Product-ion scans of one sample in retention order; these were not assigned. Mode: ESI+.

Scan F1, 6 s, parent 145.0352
Peak|Product m/z|Relative
1|84.9598|21
2|97.0076|8
3|104.0085|2
4|121.9661|13
5|122.0192|100

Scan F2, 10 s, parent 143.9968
Peak|Product m/z|Relative
1|84.9598|100
2|97.0074|10
3|102.9701|16
4|120.0235|38
5|120.9809|5
6|121.9658|8
7|122.0192|47

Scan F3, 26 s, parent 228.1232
Peak|Product m/z|Relative
1|70.0655|48
2|72.0810|82
3|83.0608|24
4|84.0448|37
5|84.0806|50
6|86.0964|95
7|99.0444|29
8|108.0447|34
9|113.9640|29
10|129.1027|29
11|157.0606|65
12|158.9744|14
13|182.1171|100
14|228.1248|66

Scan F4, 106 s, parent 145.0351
Peak|Product m/z|Relative
1|84.9597|18
2|97.0076|6
3|104.0084|4
4|121.9661|11
5|122.0191|100

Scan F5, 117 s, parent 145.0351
Peak|Product m/z|Relative
1|84.9597|14
2|97.0073|7
3|102.9703|2
4|121.9659|13
5|122.0190|100

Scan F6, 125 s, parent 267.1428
Peak|Product m/z|Relative
1|81.9864|6
2|83.0216|30
3|85.0396|100
4|100.9905|6
5|207.1105|51
6|217.9654|8
7|267.1432|65

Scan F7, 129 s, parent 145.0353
Peak|Product m/z|Relative
1|78.9972|3
2|84.9598|11
3|97.0075|10
4|121.9661|16
5|122.0191|100

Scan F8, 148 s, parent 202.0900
Peak|Product m/z|Relative
1|70.0654|3
2|72.0808|4
3|86.0963|13
4|128.1065|3
5|142.0655|3
6|143.0728|3
7|160.0755|100
8|161.0790|8
9|170.0602|4
10|173.1277|4

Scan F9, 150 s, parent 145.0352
Peak|Product m/z|Relative
1|62.9292|4
2|78.9970|3
3|84.9596|10
4|97.0074|9
5|104.0087|3
6|121.9658|20
7|122.0190|100

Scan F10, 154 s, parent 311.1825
Peak|Product m/z|Relative
1|70.0654|11
2|90.9049|6
3|116.1546|8
4|293.1732|9
5|311.1811|100

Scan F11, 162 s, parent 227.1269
Peak|Product m/z|Relative
1|83.9075|5
2|86.0965|100
3|156.0772|19
4|157.0605|29
5|227.1250|26

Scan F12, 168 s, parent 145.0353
Peak|Product m/z|Relative
1|62.9295|4
2|84.9598|8
3|97.0077|7
4|103.9558|3
5|104.0087|3
6|121.9661|20
7|122.0192|100

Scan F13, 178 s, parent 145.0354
Peak|Product m/z|Relative
1|62.9294|5
2|84.9596|9
3|97.0076|8
4|104.0086|4
5|105.0699|5
6|117.0701|3
7|118.0650|7
8|121.9661|30
9|122.0191|100

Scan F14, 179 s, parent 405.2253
Peak|Product m/z|Relative
1|62.9221|6
2|86.0964|9
3|343.8694|8
4|348.8653|8
5|405.2241|100

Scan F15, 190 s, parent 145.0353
Peak|Product m/z|Relative
1|62.9294|3
2|84.9598|6
3|97.0074|8
4|103.9555|3
5|117.0697|4
6|121.9660|24
7|122.0191|100
8|145.0354|3

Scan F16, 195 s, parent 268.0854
Peak|Product m/z|Relative
1|100.9549|5
2|156.0770|11
3|160.1842|6
4|171.0343|11
5|207.1027|9
6|208.0389|6
7|227.0583|69
8|245.0694|100
9|263.0802|42

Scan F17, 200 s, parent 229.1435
Peak|Product m/z|Relative
1|70.0654|100
2|86.0965|9
3|87.1002|5
4|179.8838|5

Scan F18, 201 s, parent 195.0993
Peak|Product m/z|Relative
1|58.0655|19
2|71.9521|28
3|72.9373|23
4|90.9476|4
5|111.9681|2
6|112.9782|10
7|113.9636|100
8|130.9778|2
9|130.9889|11
10|131.9741|36
11|135.0439|43
12|135.1169|4
13|136.0476|10
14|195.1002|10

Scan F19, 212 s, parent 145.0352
Peak|Product m/z|Relative
1|62.9293|5
2|84.9598|7
3|97.0075|7
4|103.9556|4
5|104.0085|3
6|105.0698|2
7|117.0699|4
8|121.9660|30
9|122.0191|100

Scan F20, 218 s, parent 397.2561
Peak|Product m/z|Relative
1|53.1338|5
2|57.0083|4
3|69.5798|4
4|104.2165|5
5|109.5364|5
6|233.5972|6
7|397.2564|100

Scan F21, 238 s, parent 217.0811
Peak|Product m/z|Relative
1|51.0758|3
2|61.9902|3
3|62.9823|5
4|66.0575|3
5|71.0105|3
6|80.9478|12
7|143.0855|4
8|147.1157|3
9|157.0261|52
10|157.8987|3
11|158.0294|6
12|217.0814|100

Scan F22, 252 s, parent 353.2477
Peak|Product m/z|Relative
1|131.0854|5
2|143.0853|7
3|145.1008|7
4|147.1166|6
5|157.1012|34
6|159.1169|14
7|171.1163|5
8|185.1325|6
9|197.1322|14
10|211.1484|5
11|271.1669|4
12|317.2278|5
13|335.2357|21
14|353.2498|100

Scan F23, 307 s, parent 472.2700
Peak|Product m/z|Relative
1|80.9479|69
2|81.0700|4
3|107.0855|4
4|113.9164|3
5|173.7912|3
6|190.8152|3
7|331.1647|4
8|397.2714|5
9|410.3614|4
10|413.2365|18
11|431.2464|86
12|432.2498|6
13|449.2568|100
14|450.2611|17

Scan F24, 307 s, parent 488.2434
Peak|Product m/z|Relative
1|81.0701|9
2|96.8989|6
3|162.8561|7
4|229.9795|7
5|411.1975|54
6|412.1981|8
7|429.2073|72
8|447.2198|100
9|448.2216|16

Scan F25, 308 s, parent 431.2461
Peak|Product m/z|Relative
1|76.9436|7
2|395.2205|12
3|413.2292|21
4|414.2998|16
5|425.5002|8
6|431.2447|100

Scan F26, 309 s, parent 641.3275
Peak|Product m/z|Relative
1|212.0657|37
2|224.0657|100
3|225.0679|4
4|315.1347|2
5|315.1682|13
6|337.1492|61
7|338.1536|3
8|349.1509|5

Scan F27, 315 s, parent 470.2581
Peak|Product m/z|Relative
1|53.0699|5
2|300.0309|8
3|429.2328|9
4|447.2404|100
5|448.2440|14

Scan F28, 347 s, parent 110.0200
Peak|Product m/z|Relative
1|67.0545|15
2|72.9373|3
3|77.9989|12
4|81.0699|5
5|86.0064|2
6|87.0040|100
7|96.0093|11

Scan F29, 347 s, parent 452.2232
Peak|Product m/z|Relative
1|77.9945|6
2|92.9200|6
3|99.9379|6
4|113.9961|6
5|160.9348|7
6|311.2583|11
7|351.4080|7
8|355.9579|7
9|411.1969|59
10|429.2083|100

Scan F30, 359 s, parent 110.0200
Peak|Product m/z|Relative
1|67.0545|6
2|72.9374|4
3|77.9989|13
4|87.0040|100
5|90.9477|3
6|96.0092|13

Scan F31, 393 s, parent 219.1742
Peak|Product m/z|Relative
1|57.0703|12
2|71.9439|6
3|82.0203|6
4|92.0760|7
5|176.1428|7
6|206.7986|6
7|219.1725|100

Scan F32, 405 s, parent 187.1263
Peak|Product m/z|Relative
1|83.0855|16
2|88.0216|46
3|131.0856|8
4|145.1011|17
5|187.1229|100

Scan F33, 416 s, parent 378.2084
Peak|Product m/z|Relative
1|123.0439|6
2|168.2134|4
3|333.1516|9
4|333.1935|4
5|335.1656|33
6|337.1815|100
7|338.1848|9
8|355.1931|41

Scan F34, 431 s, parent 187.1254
Peak|Product m/z|Relative
1|88.0215|44
2|122.9639|11
3|163.9884|6
4|187.1229|100

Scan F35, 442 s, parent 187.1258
Peak|Product m/z|Relative
1|88.0214|46
2|122.9643|29
3|127.9755|5
4|177.8442|6
5|187.1230|100

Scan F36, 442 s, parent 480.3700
Peak|Product m/z|Relative
1|61.0460|4
2|122.0451|4
3|159.9994|4
4|292.2234|22
5|428.8734|5
6|439.3175|7
7|480.3650|100

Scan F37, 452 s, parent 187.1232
Peak|Product m/z|Relative
1|59.9251|3
2|83.0858|4
3|88.0216|29
4|122.9644|17
5|187.1227|100

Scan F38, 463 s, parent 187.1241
Peak|Product m/z|Relative
1|79.0025|4
2|88.0213|36
3|122.9643|22
4|145.9814|5
5|187.1225|100

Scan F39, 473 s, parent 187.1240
Peak|Product m/z|Relative
1|53.9141|3
2|70.0041|3
3|83.0857|4
4|88.0216|34
5|122.9642|21
6|123.9644|5
7|145.9807|5
8|187.1230|100

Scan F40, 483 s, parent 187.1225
Peak|Product m/z|Relative
1|83.0855|4
2|88.0215|25
3|122.9641|21
4|123.9640|4
5|145.9804|5
6|154.9541|4
7|187.1227|100

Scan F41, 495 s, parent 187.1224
Peak|Product m/z|Relative
1|77.8973|2
2|88.0216|20
3|88.0264|3
4|122.9644|17
5|154.9538|3
6|187.1224|100

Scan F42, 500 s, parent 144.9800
Peak|Product m/z|Relative
1|62.9294|21
2|103.9554|14
3|121.9660|100
4|144.9820|4

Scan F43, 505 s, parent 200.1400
Peak|Product m/z|Relative
1|64.9776|5
2|74.0966|39
3|76.9330|7
4|90.9763|22
5|100.0754|16
6|117.9594|71
7|135.9698|23
8|158.1532|6
9|171.1040|4
10|186.1146|5
11|200.1430|100

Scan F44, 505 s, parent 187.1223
Peak|Product m/z|Relative
1|83.0858|3
2|88.0215|21
3|116.9752|2
4|122.9644|15
5|123.9641|4
6|187.1225|100

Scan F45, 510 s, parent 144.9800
Peak|Product m/z|Relative
1|62.9293|20
2|103.9554|12
3|121.9660|100
4|144.9819|4

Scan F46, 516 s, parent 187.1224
Peak|Product m/z|Relative
1|52.8969|1
2|65.0574|2
3|74.9571|2
4|88.0215|20
5|122.9643|16
6|123.9636|7
7|132.8783|2
8|145.9806|3
9|187.1223|100

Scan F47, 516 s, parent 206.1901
Peak|Product m/z|Relative
1|80.9477|3
2|113.9636|19
3|114.9648|8
4|115.9639|100
5|116.0531|2
6|116.9719|5
7|131.9736|7
8|133.9744|31
9|148.1116|3
10|156.9901|2
11|162.1270|2
12|165.9904|8
13|184.0011|10
14|206.1900|92

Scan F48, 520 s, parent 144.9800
Peak|Product m/z|Relative
1|62.9294|20
2|103.9554|14
3|121.9660|100
4|144.9819|4

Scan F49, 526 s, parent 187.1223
Peak|Product m/z|Relative
1|49.9994|1
2|83.0855|3
3|88.0215|14
4|111.0434|2
5|122.9643|10
6|123.9640|3
7|128.0534|2
8|187.1223|100

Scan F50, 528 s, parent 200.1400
Peak|Product m/z|Relative
1|74.0966|30
2|76.9331|3
3|90.9767|17
4|100.0754|8
5|117.9589|30
6|135.8601|2
7|135.9697|4
8|186.1140|3
9|200.1431|100

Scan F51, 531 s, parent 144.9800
Peak|Product m/z|Relative
1|62.9293|20
2|103.9554|12
3|121.9659|100
4|144.9819|4

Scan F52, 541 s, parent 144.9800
Peak|Product m/z|Relative
1|62.9294|19
2|103.9555|13
3|121.9660|100
4|144.9820|4

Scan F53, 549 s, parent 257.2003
Peak|Product m/z|Relative
1|64.9322|4
2|87.9769|8
3|133.8484|6
4|173.9884|10
5|257.2015|100

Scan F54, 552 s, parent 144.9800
Peak|Product m/z|Relative
1|62.9294|20
2|103.9554|12
3|121.9660|100
4|144.9818|4

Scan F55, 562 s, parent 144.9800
Peak|Product m/z|Relative
1|62.9294|19
2|103.9554|13
3|121.9660|100
4|144.9818|4

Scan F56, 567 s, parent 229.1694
Peak|Product m/z|Relative
1|59.0223|2
2|229.1693|100

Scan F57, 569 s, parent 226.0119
Peak|Product m/z|Relative
1|53.9532|63
2|59.0140|59
3|69.0701|67
4|76.9892|64
5|91.0543|100

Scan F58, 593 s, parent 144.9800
Peak|Product m/z|Relative
1|62.9294|22
2|103.9555|16
3|121.9660|100
4|144.9823|4

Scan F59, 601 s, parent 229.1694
Peak|Product m/z|Relative
1|52.8924|4
2|100.0132|5
3|102.0046|5
4|103.9878|5
5|123.0275|5
6|134.0970|4
7|229.1694|100

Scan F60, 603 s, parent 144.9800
Peak|Product m/z|Relative
1|62.9293|19
2|103.9554|14
3|121.9659|100
4|144.9821|4

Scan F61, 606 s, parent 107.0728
Peak|Product m/z|Relative
1|56.8986|5
2|69.0821|6
3|87.0970|7
4|107.0729|100

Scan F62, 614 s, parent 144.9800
Peak|Product m/z|Relative
1|62.9294|16
2|103.9553|10
3|121.9660|100
4|144.9823|4

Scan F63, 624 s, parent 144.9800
Peak|Product m/z|Relative
1|62.9294|19
2|103.9554|12
3|121.9660|100
4|144.9825|4

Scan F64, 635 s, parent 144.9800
Peak|Product m/z|Relative
1|62.9294|20
2|103.9554|13
3|120.9653|2
4|121.9660|100
5|144.9821|4

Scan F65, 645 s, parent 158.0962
Peak|Product m/z|Relative
1|90.8768|3
2|90.9765|30
3|102.0913|4
4|117.9595|7
5|131.8824|4
6|158.0964|100

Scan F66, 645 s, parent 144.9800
Peak|Product m/z|Relative
1|62.9294|17
2|103.9555|12
3|121.9660|100
4|144.9818|5

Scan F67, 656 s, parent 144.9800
Peak|Product m/z|Relative
1|62.9294|19
2|103.9555|12
3|121.9661|100
4|144.9820|4

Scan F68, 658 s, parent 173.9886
Peak|Product m/z|Relative
1|71.8845|58
2|87.9769|90
3|132.0813|100

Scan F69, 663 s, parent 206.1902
Peak|Product m/z|Relative
1|59.0631|2
2|82.0909|3
3|97.8566|3
4|115.9640|100
5|116.9720|4
6|133.9744|27
7|173.8326|3
8|184.0009|5
9|206.1902|67

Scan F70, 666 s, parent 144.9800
Peak|Product m/z|Relative
1|62.9294|19
2|103.9555|13
3|121.9661|100
4|144.9822|4

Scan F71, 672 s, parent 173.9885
Peak|Product m/z|Relative
1|118.9676|67
2|132.0811|100

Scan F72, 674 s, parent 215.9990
Peak|Product m/z|Relative
1|87.9770|100
2|139.0357|6
3|173.9876|53

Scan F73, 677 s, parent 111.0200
Peak|Product m/z|Relative
1|52.9253|31
2|70.0654|100
3|88.0040|66

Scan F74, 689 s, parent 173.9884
Peak|Product m/z|Relative
1|65.0064|78
2|69.8991|64
3|87.9776|74
4|89.9054|66
5|118.9679|100

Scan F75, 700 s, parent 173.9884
Peak|Product m/z|Relative
1|132.0805|100

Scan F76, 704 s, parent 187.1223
Peak|Product m/z|Relative
1|88.0217|4
2|123.9641|7
3|178.1990|3
4|187.1226|100

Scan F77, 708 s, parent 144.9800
Peak|Product m/z|Relative
1|62.9294|23
2|103.9554|28
3|121.9660|100
4|144.9820|3

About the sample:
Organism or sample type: Rattus
MS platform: Q Exactive
Preparation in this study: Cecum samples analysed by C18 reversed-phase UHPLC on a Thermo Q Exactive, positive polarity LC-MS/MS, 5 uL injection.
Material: cecum
Method: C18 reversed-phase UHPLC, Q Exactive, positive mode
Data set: SEED - Rat Cecum
Tags: SEED, CMI, rat, cecum
